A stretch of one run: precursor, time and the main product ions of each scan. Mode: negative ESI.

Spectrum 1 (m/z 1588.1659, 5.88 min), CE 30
strong (>30%): 750.5448 304.2366 303.2326
medium (5-30%): 923.2933 712.2159 529.7452 304.2729 264.4501 89.2614 82.0165 75.2753 73.5868

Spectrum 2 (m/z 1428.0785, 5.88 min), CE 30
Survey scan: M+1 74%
strong (>30%): 304.2489 281.2493
medium (5-30%): 817.9522 726.5473 711.2587 707.5892 700.5250 428.3600 301.2545 270.8737 255.2312 117.0586 71.9270

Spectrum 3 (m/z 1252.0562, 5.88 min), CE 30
strong (>30%): 711.2579 304.2486 281.2487
medium (5-30%): 438.8741 378.6654 229.1246 211.2042 128.8727

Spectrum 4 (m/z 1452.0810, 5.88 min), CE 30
strong (>30%): 750.5439 700.5287 303.2327 281.2483
medium (5-30%): 464.3146 436.2845 304.2288 255.2334
weak (<5%): 446.3045 304.2679 259.2419 196.0363 140.0097 78.9575

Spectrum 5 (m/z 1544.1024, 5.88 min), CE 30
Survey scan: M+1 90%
strong (>30%): 304.2524 303.2345
medium (5-30%): 1251.9377 329.2485 206.6452 120.0775 115.7718

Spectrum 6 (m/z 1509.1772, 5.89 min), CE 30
strong (>30%): 750.5471 303.2328
medium (5-30%): 464.3143 304.2563 291.0037 245.9987 191.2610 155.3808 143.4586 128.5060

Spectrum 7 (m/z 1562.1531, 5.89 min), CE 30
strong (>30%): 711.3180 304.2495 303.2343
medium (5-30%): 920.3518 623.7626 496.3729 326.9993 294.1795 196.9686 174.6210 104.8173 101.9995 92.5626 78.0992

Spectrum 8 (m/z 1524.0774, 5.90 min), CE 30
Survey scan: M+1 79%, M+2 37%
strong (>30%): 304.2382 303.2318
medium (5-30%): 1475.5901 751.5417 750.5482 711.5013 460.1017 289.2849 154.5555 148.7662 73.7267

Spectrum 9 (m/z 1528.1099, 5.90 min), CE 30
strong (>30%): 776.5612 750.5455 329.2484 303.2332
medium (5-30%): 974.2657 857.7620 712.9119 464.3151 446.3000 304.2283 259.2428 167.6099 140.0103 78.9576

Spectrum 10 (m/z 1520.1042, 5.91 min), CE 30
strong (>30%): 768.5593 305.2499 304.2577 303.2328
medium (5-30%): 711.3882 708.9232 598.9169 562.8569 333.2812 233.4391 174.5752 80.9003 80.5368 79.4195

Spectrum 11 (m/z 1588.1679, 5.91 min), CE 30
strong (>30%): 750.5377 304.2336 303.2330
medium (5-30%): 1352.4121 1316.0421 751.5496 392.7449 259.2412 186.6961 141.4440 138.4733 114.0739 88.0893 70.0062

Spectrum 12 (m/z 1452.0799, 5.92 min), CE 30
strong (>30%): 750.5380 700.5256 303.2334 281.2485
medium (5-30%): 1069.5608 464.3154 446.3080 304.2649 255.2342 209.0238 177.1707

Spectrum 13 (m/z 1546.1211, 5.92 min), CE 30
strong (>30%): 713.1219 333.2806 304.2452 303.2336
medium (5-30%): 1121.2220 795.5754 761.0714 710.0623 451.1742 362.6643 300.7043 297.9438 281.2481 90.3363

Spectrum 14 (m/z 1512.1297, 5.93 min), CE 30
strong (>30%): 750.5501 304.2431 303.2330
medium (5-30%): 713.0011 532.4681 520.5408 464.3121 281.2481 170.0370 78.9576 77.0909

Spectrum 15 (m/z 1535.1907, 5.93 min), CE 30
strong (>30%): 776.5606 711.3409 304.2509 303.2323
medium (5-30%): 1142.7059 817.2202 750.5476 695.4661 329.2502 171.0964 108.5897 84.2795 80.6415

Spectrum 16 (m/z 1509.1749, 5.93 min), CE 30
strong (>30%): 750.5438 303.2330
medium (5-30%): 1466.0720 1147.8601 713.2729 586.0848 464.3136 446.3059 304.2541 259.2431 154.1194 78.9576
weak (<5%): 304.2191 128.0227

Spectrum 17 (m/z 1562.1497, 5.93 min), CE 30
strong (>30%): 750.5443 711.3713 304.2370 303.2331
medium (5-30%): 229.7646 209.9241 195.4043 171.8445 163.9602 103.8644 80.6033

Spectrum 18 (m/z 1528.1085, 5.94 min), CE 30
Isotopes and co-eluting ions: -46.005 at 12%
strong (>30%): 776.5643 750.5416 712.6987 304.2721 304.2318 303.2322
medium (5-30%): 276.7415 200.2949 191.0748 160.2571 132.5097 91.3010 86.7113 82.3868

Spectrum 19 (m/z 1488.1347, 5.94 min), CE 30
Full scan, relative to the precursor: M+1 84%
strong (>30%): 726.5403 281.2485
medium (5-30%): 1176.0276 307.2614 304.2397
weak (<5%): 888.0162 119.9600 78.9578 70.0261

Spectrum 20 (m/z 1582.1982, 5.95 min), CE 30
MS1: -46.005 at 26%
strong (>30%): 746.5674 304.2605 255.2328
medium (5-30%): 1242.0635 713.2172 312.4539 306.1356 283.2652 235.5927 204.6887 186.0709 170.7093

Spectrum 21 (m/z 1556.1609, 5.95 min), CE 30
strong (>30%): 333.2811 304.2549 281.2483
medium (5-30%): 1345.3834 1243.2759 794.5651 786.6537 711.3326 392.1242 256.9027 224.5525 180.1450 84.1271 76.2521

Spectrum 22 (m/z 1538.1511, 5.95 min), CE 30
strong (>30%): 726.5426 713.4609 495.3238 304.2675 304.2277 303.2312 281.2482 227.5635 222.6430 136.8239 93.2542 90.2190 81.9422 81.0417

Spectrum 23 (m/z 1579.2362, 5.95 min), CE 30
strong (>30%): 743.6100 304.2579
medium (5-30%): 1022.8589 725.9487 713.3869 587.6716 555.5203 449.5121 222.7371 192.7355 123.0286 117.5575 113.1021 78.9579

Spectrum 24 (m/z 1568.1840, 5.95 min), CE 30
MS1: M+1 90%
strong (>30%): 746.5695 304.2356 255.2334
medium (5-30%): 1245.9326 736.9812 711.3637 673.5781 304.2726 283.2640 259.0032 121.2288

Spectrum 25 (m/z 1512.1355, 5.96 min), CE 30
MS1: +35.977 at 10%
strong (>30%): 750.5431 303.2325
medium (5-30%): 1464.3613 1324.7428 1021.8459 713.7055 464.3143 309.8579 304.2663 304.2285 267.8194 108.8156 75.5367 71.8006

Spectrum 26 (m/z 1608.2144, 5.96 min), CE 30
strong (>30%): 746.5627 304.2481 255.2323
medium (5-30%): 1015.0600 1001.0361 987.1893 688.1555 535.8715 174.9629 146.7516 116.5597 76.0452

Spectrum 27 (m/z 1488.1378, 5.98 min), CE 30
strong (>30%): 726.5478 307.2637 304.2368 281.2504 279.2333
medium (5-30%): 527.6172 403.9313 78.9578

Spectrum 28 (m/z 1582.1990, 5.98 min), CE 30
strong (>30%): 746.5714 304.2502 283.2647 255.2329
medium (5-30%): 713.5396 564.5468 389.1822 226.4697 218.4031 199.5879 168.2746 74.5050

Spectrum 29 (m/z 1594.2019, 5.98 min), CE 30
strong (>30%): 304.2591 255.2316
medium (5-30%): 1301.0055 772.5783 631.2188 438.9056 304.2260 283.2632 259.0835 243.1606 204.3537 72.6716

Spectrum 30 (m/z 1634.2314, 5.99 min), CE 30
strong (>30%): 304.2364 281.2480 255.2326
medium (5-30%): 772.5864 713.2891 713.1622 367.6789 307.0997 280.9465 276.8382 216.0854 127.7441 80.2573 73.7681

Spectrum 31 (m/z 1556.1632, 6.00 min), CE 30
strong (>30%): 794.5718 331.2632 304.2307 283.2639
medium (5-30%): 470.4367 411.5702 408.4579 399.2691 348.3373 305.2525 269.8241 262.7414 257.5125 114.5023

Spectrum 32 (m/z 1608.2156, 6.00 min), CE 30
strong (>30%): 712.8614 304.2572 283.2648 255.2330
medium (5-30%): 1249.2416 1084.8842 772.5904 746.5681 332.1110 281.2494 277.9370 248.4982 236.1265 79.8346

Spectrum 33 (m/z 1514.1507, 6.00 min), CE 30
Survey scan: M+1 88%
strong (>30%): 726.5433 307.2646 304.2386 279.2335
medium (5-30%): 664.5356 401.0293 281.2477 265.9748 159.8790

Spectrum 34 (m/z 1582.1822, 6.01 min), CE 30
strong (>30%): 794.5670 331.2643 304.2546 283.2647
medium (5-30%): 267.2826 255.2318 174.1173 78.5018 74.5623
weak (<5%): 147.8913 85.5006

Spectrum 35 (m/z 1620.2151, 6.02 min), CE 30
strong (>30%): 772.5896 304.2526 281.2495
medium (5-30%): 1198.2976 1137.1115 857.5900 777.1735 713.8926 260.8734 225.7365 199.3513 169.9021

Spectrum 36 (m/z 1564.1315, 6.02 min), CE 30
strong (>30%): 768.5535 331.2654 305.2487 304.2464 283.2639
medium (5-30%): 1497.1862 1386.9176 1292.4017 794.5748 713.5708 649.3994 166.9708 156.4644 78.9187

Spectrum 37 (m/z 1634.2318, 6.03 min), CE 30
strong (>30%): 773.5872 772.5881 283.2644 281.2488
medium (5-30%): 935.9950 913.2072 713.2100 304.2697 304.2292 284.2654 282.2522 139.3473 119.7477 103.0515

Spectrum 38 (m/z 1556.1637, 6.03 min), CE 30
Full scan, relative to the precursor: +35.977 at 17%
strong (>30%): 768.5569 305.2489 283.2643
medium (5-30%): 304.2360
weak (<5%): 1166.2694 713.0535 480.3107 383.3804 261.2576 140.0111 85.3224 78.9578

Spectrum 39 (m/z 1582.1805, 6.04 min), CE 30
strong (>30%): 332.2696 331.2644 283.2637
medium (5-30%): 795.5762 794.5709 305.2497 304.2343 284.2684 140.0117 78.9581
weak (<5%): 481.3097 480.3092 261.7334 230.0645

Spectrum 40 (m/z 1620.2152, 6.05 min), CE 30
strong (>30%): 772.5869 304.2381 281.2472
medium (5-30%): 1268.0919 1082.2560 728.7119 132.8653 94.3680 70.3274

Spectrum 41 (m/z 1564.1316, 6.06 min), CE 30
strong (>30%): 794.5703 768.5576 331.2659 305.2477 304.2581 283.2651
medium (5-30%): 812.7034 477.5890 383.5759 326.0049 304.2236 242.2416 202.1908 189.6027

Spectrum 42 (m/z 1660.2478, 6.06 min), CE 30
strong (>30%): 304.2669 304.2274 281.2479
medium (5-30%): 798.5981 309.2784 282.2511 258.5947 190.0915 103.6744 103.3295 98.8286 98.6950 93.3646 85.3431

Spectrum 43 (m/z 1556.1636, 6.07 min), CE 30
strong (>30%): 768.5573 305.2485 283.2646
medium (5-30%): 714.0071 304.2312
weak (<5%): 955.6733 305.2094 292.6293 196.0371 140.0116 132.4315 102.5247

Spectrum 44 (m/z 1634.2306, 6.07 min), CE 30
strong (>30%): 772.5860 304.2428 283.2632 281.2485
medium (5-30%): 1441.7827 821.1458 749.0029 713.0275 104.3900 74.6140

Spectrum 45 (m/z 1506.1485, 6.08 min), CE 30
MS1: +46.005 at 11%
strong (>30%): 718.5386 269.2477 255.2328
medium (5-30%): 683.7903 304.2670 304.2284 223.1790 133.5869 113.2015 108.8891 73.1734

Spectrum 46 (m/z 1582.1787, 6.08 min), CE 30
strong (>30%): 794.5684 768.5612 331.2645 305.2487 304.2379 283.2647
medium (5-30%): 1573.5630 820.2487 566.5190 308.8793 304.2779 259.7525 177.1035 161.0375

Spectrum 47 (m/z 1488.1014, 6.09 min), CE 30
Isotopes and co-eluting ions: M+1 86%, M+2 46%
strong (>30%): 713.2232 305.2485 304.2441 269.2491
medium (5-30%): 781.7145 768.5451 283.2637 111.1242

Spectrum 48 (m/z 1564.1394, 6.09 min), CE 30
strong (>30%): 711.3424 329.2484 304.2411
medium (5-30%): 1088.5786 776.5708 663.3592 586.1122 530.1379 440.3206 405.9908 154.5170 109.9229 89.7256 74.1830

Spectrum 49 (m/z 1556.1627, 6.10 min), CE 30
strong (>30%): 768.5631 305.2496 304.2374
medium (5-30%): 1280.9304 1238.3094 613.9578 529.3516 283.2652 172.3990 161.7075 151.1915 125.3156 110.3844 94.5368

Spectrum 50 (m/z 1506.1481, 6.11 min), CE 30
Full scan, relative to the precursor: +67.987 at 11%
strong (>30%): 718.5424 269.2482
medium (5-30%): 1477.8931 1121.0190 827.9698 402.3349 352.1006 304.2316 255.2340 169.6007 168.4628 143.8980 107.9566 93.9717

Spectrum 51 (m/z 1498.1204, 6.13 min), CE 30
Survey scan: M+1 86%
strong (>30%): 752.5546 333.2804 305.2498 304.2581 281.2495
medium (5-30%): 954.0542 744.5450 711.4700 680.4397 612.2935 510.5598 400.1623 283.2640 87.9401

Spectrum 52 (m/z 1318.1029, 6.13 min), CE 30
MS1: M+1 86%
strong (>30%): 752.5591 333.2794 304.2367
medium (5-30%): 873.3121 817.3802 712.3245 519.1417 470.4337 305.2492 233.0402

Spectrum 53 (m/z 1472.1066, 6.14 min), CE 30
strong (>30%): 333.2805 304.2511 269.2492
medium (5-30%): 752.5578 718.5320 711.3851 604.5748 461.3123 255.2324

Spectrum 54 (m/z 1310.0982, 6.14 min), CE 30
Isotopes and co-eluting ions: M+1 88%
strong (>30%): 744.5456 283.2629 281.2488
medium (5-30%): 750.3032 680.1951 538.0773 377.7363 373.9411 309.2770 304.2648 211.1359 203.1287 131.9964

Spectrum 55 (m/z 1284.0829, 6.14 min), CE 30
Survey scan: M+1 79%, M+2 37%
strong (>30%): 718.5356 304.2455 269.2489
medium (5-30%): 838.1511 712.2604 255.2337 158.0248

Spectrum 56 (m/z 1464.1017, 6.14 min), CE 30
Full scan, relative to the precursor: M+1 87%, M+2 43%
strong (>30%): 744.5599 304.2663 281.2486 269.2488
medium (5-30%): 1075.7396 711.2960 304.2254 255.2312

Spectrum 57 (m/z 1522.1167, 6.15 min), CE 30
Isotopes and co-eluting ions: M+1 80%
strong (>30%): 304.2407 281.2484
medium (5-30%): 1119.7179 1002.6032 283.2645 104.6608

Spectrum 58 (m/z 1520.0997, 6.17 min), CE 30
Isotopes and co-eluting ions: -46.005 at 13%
strong (>30%): 752.5671 333.2806 281.2488
medium (5-30%): 744.5502 591.3245 447.2062 243.7573 212.7549 210.0154 179.1087 129.9553 116.5402 95.7843 82.8813

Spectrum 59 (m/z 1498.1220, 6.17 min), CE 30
strong (>30%): 752.5591 744.5554 333.2801 281.2484
medium (5-30%): 436.2839 305.2473 304.2401 283.2638 140.0115
weak (<5%): 1238.4358 333.2343 196.0379 78.9572

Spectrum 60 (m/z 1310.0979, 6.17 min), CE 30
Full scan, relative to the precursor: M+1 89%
strong (>30%): 744.5555 283.2645 281.2485
weak (<5%): 711.3613 304.2639 304.2248 281.2837 140.0115 113.0235

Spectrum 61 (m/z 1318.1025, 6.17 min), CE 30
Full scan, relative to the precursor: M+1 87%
strong (>30%): 752.5611 333.2800
medium (5-30%): 711.2295 436.2830 305.2490 304.2383
weak (<5%): 1301.2455 557.9969 400.7757 345.3649 333.2345 196.0392 168.8819 145.1508

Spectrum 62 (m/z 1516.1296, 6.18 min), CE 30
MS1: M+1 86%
strong (>30%): 309.2801 281.2486
medium (5-30%): 770.5769 744.5524 679.0471 304.2649 283.2624 170.7637 144.2930 100.4600

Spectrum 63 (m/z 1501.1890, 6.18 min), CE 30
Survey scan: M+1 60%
strong (>30%): 283.2633 282.2523 281.2490
medium (5-30%): 753.5593 746.5505 745.5588 744.5515 335.2879 334.2825 333.2797 304.2596
weak (<5%): 1464.0863 472.8393 196.0362

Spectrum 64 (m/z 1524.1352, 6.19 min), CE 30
strong (>30%): 333.2813 304.2565 281.2491
medium (5-30%): 778.5757 770.5694 744.5430 711.3399 594.2328 309.2807 250.8815 232.1292 115.6401 115.5240 91.5694

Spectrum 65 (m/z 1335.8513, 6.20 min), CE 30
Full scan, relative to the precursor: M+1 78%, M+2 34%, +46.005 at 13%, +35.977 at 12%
strong (>30%): 1335.8605 304.2479 161.0442 113.0232 101.0232 100.0389 71.0124
medium (5-30%): 1132.7545 220.0822 143.0334 119.0336 95.0125 89.0229 85.0280

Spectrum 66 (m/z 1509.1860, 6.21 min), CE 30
strong (>30%): 334.2834 333.2794 304.2638
medium (5-30%): 753.5667 752.5637 302.4100 107.5645 99.3182 89.6325 80.3066 70.5851

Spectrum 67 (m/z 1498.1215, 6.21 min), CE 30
strong (>30%): 752.5632 744.5625 333.2803 281.2483
medium (5-30%): 436.2838 418.2701 305.2485 304.2647 304.2276 283.2645 281.2798
weak (<5%): 844.1411 619.6995 78.9578

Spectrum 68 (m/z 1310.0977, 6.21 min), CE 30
strong (>30%): 744.5566 304.2368 283.2637 281.2495 161.0444 113.0231 101.0231
medium (5-30%): 711.4113 143.0338 119.0334 100.0389 89.0230 85.0281 71.0125

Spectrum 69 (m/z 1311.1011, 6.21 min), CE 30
strong (>30%): 281.2486 113.0231 101.0235
medium (5-30%): 744.5610 712.8815 304.2698 304.2300 283.2633 171.9510 161.0449 119.0340 100.0389 89.0235 71.0126

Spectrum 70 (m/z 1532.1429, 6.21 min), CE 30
strong (>30%): 333.2802 304.2253 281.2493
medium (5-30%): 985.4364 858.5601 778.5779 711.3519 562.3873 334.7711 305.2465 304.2666 248.9774 91.8967 74.1941

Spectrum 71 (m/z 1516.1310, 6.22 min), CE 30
strong (>30%): 309.2794 304.2511 281.2481
medium (5-30%): 770.5707 744.5505 596.2532 283.2629 263.0172 201.4600 119.3602

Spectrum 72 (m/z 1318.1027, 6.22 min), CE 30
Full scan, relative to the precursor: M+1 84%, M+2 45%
strong (>30%): 304.2499
medium (5-30%): 1223.3373 892.9030 752.5579 738.3099 711.8094 592.8726 333.2859 140.0006 125.8580

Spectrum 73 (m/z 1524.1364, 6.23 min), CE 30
strong (>30%): 333.2799 304.2586 281.2487
medium (5-30%): 1209.2153 778.5745 744.5560 711.3428 304.2218 283.2631 279.3712 156.5060 110.4276

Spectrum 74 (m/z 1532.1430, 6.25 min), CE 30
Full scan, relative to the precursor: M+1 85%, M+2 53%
strong (>30%): 333.2813 304.2549
medium (5-30%): 582.5840 516.2565 404.5130 257.7451 187.4464 130.6933 105.4703 93.2419

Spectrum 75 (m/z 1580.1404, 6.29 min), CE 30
strong (>30%): 332.2685 331.2646 304.2502
medium (5-30%): 1412.2284 779.5781 778.5793 713.4071 427.9565 374.9223 306.6269 162.5259 161.6879 158.6530

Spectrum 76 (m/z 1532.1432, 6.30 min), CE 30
strong (>30%): 752.5704 713.1184 331.2645 305.2501 304.2669 304.2278
medium (5-30%): 1381.5947 516.1747 83.0366

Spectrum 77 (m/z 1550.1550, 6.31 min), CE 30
strong (>30%): 331.2650 307.2633 304.2450
medium (5-30%): 1382.7490 778.5771 711.3417 300.0407 201.4489 197.7596 90.6065

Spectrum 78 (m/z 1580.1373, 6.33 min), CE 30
strong (>30%): 331.2643
medium (5-30%): 778.5729 464.3125 304.2627 241.6797
weak (<5%): 950.2032 784.8845 503.5861 102.8259

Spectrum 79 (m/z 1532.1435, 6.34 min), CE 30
strong (>30%): 778.5690 752.5569 331.2638 305.2485
medium (5-30%): 961.5313 925.5247 853.3422 712.7969 711.3402 707.4643 676.3875 464.3172 304.2704 304.2297

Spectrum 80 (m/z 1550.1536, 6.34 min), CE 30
strong (>30%): 778.5786 331.2633 307.2650 304.2582
medium (5-30%): 1004.7342 955.7666 770.5719 713.0417 402.2643 302.9579 171.4455 139.1593 104.1123 83.3993

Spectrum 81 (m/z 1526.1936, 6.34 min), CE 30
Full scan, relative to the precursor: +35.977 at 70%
strong (>30%): 778.5769 331.2647 304.2523
medium (5-30%): 711.3716 313.4055 221.4855 105.6565 76.4820

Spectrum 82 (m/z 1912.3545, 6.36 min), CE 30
strong (>30%): 778.5742 331.2640
medium (5-30%): 779.5727 711.2924 432.7984 428.3745 304.2641 304.2238 181.3732 128.6401 97.4238 96.7095 93.7056 93.4684

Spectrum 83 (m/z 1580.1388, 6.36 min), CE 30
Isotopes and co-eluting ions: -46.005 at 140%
strong (>30%): 331.2668 304.2290
medium (5-30%): 1198.5370 779.5671 778.5740 548.7792 471.6321 162.1491 74.7750 73.5430

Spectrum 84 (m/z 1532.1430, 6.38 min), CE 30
strong (>30%): 331.2633 305.2486 304.2422
medium (5-30%): 505.6659 443.6243 125.7718 102.7967

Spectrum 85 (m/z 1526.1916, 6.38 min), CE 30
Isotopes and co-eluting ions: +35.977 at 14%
strong (>30%): 778.5721 331.2646 304.2579
medium (5-30%): 866.3694 712.8757 647.6830 160.2636

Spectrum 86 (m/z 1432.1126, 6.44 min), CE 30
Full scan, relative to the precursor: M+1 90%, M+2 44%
strong (>30%): 309.2805 304.2360 255.2326
medium (5-30%): 899.9931 772.5615 758.6710 728.5539 712.6564 702.5439 521.0297 281.2493 137.1184

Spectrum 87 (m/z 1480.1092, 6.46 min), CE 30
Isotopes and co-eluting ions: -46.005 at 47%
strong (>30%): 728.5609 309.2811 281.2481
medium (5-30%): 540.2402 304.2613 304.2271 268.9849 125.1503 114.0582 84.0746

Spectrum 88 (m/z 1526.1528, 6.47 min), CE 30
strong (>30%): 333.2795 304.2448 283.2622 281.2482
medium (5-30%): 1517.0575 728.5526 712.8430 578.4793 285.0625 262.5367 253.7429 144.0142 133.8960 75.9255

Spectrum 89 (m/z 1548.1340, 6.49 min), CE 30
strong (>30%): 333.2807 281.2493
medium (5-30%): 975.3738 728.5573 340.8868 312.4309 309.2797 304.2599 304.2205 297.2171 283.2652 198.5447 180.9192 147.3496

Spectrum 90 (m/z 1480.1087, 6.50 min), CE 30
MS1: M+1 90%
strong (>30%): 304.2477 281.2485
medium (5-30%): 949.4809 939.2550 749.8237 728.5570 711.3389 624.1807 463.4920 261.2382 210.9681 154.8581

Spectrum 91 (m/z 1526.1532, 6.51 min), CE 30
strong (>30%): 796.5840 728.5586 333.2805 304.2417 283.2632 281.2486
medium (5-30%): 1515.6255 713.0240 359.2748 333.2400 140.0109
weak (<5%): 149.0212 127.0188

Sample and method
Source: Homo sapiens
MS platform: Thermo Q Exactive HF hybrid Orbitrap
Time: 12 days
Method: reversed phase C18, negative mode
Mass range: highmz
Genotype: HADHA mutant
Material: iPSC-derived cardiomyocytes
Treatment: fatty acid supplementation
Project: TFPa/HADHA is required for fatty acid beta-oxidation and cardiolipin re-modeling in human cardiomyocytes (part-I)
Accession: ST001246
